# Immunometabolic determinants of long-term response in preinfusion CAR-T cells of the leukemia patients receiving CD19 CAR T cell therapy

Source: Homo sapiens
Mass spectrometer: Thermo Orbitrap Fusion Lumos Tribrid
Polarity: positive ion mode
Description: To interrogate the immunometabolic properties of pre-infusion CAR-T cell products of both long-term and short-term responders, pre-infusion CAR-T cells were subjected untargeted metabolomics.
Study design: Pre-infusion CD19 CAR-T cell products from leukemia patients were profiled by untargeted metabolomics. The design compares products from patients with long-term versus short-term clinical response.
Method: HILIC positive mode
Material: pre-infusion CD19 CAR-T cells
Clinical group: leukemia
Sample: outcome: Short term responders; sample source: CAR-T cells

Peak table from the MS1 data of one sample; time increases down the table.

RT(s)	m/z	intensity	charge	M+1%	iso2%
542	582.0606	2.1e5	-	-	-
542	295.1026	2.1e5	-	-	-
542	72.0807	1.9e5	-	-	-
542	761.1926	1.9e5	1	30	-
542	374.1295	1.9e5	-	-	-
542	73.0284	1.8e5	-	-	-
542	404.1763	1.6e5	-	-	-
542	265.0920	1.5e5	-	-	-
542	755.1761	1.5e5	-	-	-
542	664.1162	1.5e5	-	-	-
542	495.0422	1.4e5	-	-	-
542	103.0389	1.4e5	-	-	-
542	479.0648	1.2e5	-	-	-
542	379.0848	1.1e5	-	-	-
542	161.0444	1.1e5	-	-	-
542	110.0712	1.1e5	-	-	-
542	502.1423	9.9e4	-	-	-
542	95.2742	9.8e4	-	-	-
542	390.1608	9.6e4	-	-	-
542	167.0815	9.4e4	-	-	-
542	506.1714	9.1e4	-	-	-
542	465.1036	9.0e4	-	-	-
542	85.0760	2.2e5	-	-	-
542	178.2842	1.8e5	-	-	-
542	214.0921	1.1e5	-	-	-
543	100.0631	1.6e5	-	-	-
543	140.0818	1.5e5	-	-	-
543	99.0790	1.1e5	-	-	-
543	122.0713	9.6e4	-	-	-
543	501.1408	3.0e5	-	-	-
543	174.0761	2.9e5	-	-	-
543	415.0380	1.1e5	-	-	-
543	276.1191	9.6e4	-	-	-
546	130.1590	4.9e5	-	-	-
546	489.1147	1.7e5	-	-	-
547	130.0975	1.5e5	-	-	-
547	310.0091	9.8e4	-	-	-
547	335.0739	4.9e5	1	10	-
548	115.0865	8.7e5	-	-	-
548	608.0889	8.4e5	1	29	5
